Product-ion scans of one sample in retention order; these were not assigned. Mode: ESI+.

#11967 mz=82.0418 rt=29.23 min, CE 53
54.034	503
55.001	307
55.038	999
59.041	344

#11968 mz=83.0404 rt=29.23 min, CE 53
53.131	800
58.830	818
73.004	810
78.730	938
80.807	999

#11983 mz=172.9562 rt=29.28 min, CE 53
53.255	812
60.774	772
67.763	968
74.350	996
81.732	872
83.940	956
90.267	871
121.635	999
121.660	877
134.228	941

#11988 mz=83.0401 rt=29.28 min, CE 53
58.884	723
59.419	772
61.081	929
66.768	760
70.437	999
74.097	766

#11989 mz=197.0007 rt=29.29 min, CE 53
50.392	515
53.523	597
57.673	606
62.397	673
64.015	577
66.458	550
72.937	649
90.754	719
92.005	999
97.208	713
139.684	657

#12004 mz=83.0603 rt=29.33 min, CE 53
69.668	293
83.060	999

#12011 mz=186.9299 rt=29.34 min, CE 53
62.929	999
76.162	481
79.071	539
82.985	406
95.149	432

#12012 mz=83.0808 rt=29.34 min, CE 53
55.650	306
74.096	999

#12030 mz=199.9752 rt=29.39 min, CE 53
59.881	804
71.311	999
81.287	970
91.018	865
101.709	899

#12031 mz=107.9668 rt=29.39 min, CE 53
56.582	346
67.548	396
76.936	392
80.426	358
81.212	390
86.476	447
92.003	999

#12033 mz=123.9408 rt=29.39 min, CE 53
52.754	733
53.749	911
55.712	726
83.061	999

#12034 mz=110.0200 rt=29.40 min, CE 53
51.200	755
67.018	999
84.130	844

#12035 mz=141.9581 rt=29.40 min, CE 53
58.029	417
100.076	752
101.079	999
138.011	319

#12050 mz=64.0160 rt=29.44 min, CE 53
56.781	558
64.018	999

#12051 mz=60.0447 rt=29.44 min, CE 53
60.045	444
60.081	999
60.245	20

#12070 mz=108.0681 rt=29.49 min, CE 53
55.893	830
67.042	995
67.907	979
92.881	999

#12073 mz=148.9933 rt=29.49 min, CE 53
52.210	748
61.982	878
69.120	785
73.256	926
102.765	999

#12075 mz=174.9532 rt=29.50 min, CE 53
62.440	631
65.617	706
104.364	780
113.923	943
138.575	999
149.907	845

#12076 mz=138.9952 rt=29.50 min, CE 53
53.079	313
92.945	400
93.045	474
121.040	999

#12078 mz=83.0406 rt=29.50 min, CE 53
57.128	652
65.581	701
74.097	999
77.119	938

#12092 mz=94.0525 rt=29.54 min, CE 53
50.254	406
52.019	999

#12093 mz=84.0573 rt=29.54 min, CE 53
52.978	999
68.837	979

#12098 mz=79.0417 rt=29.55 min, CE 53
50.073	59
52.019	999
52.813	77
79.042	95

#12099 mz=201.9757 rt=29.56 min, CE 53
55.313	794
78.304	865
83.339	840
91.029	812
92.000	999
96.353	839
115.832	846

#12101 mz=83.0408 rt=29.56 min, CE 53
56.441	840
70.164	999
72.331	815

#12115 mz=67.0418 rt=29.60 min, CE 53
51.196	999
51.975	921
53.451	997

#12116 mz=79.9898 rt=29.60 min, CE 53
56.759	799
57.313	999
78.032	972

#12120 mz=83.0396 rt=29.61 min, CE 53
51.033	771
51.302	893
60.671	883
76.926	999

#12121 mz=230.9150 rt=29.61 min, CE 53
53.337	911
59.831	750
67.938	906
70.486	801
77.510	844
91.068	908
96.159	999
108.055	913
135.814	883

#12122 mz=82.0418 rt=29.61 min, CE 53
55.037	999
59.847	350
79.267	385

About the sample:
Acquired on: Thermo Q Exactive Orbitrap
Sample: run type: blank
Title: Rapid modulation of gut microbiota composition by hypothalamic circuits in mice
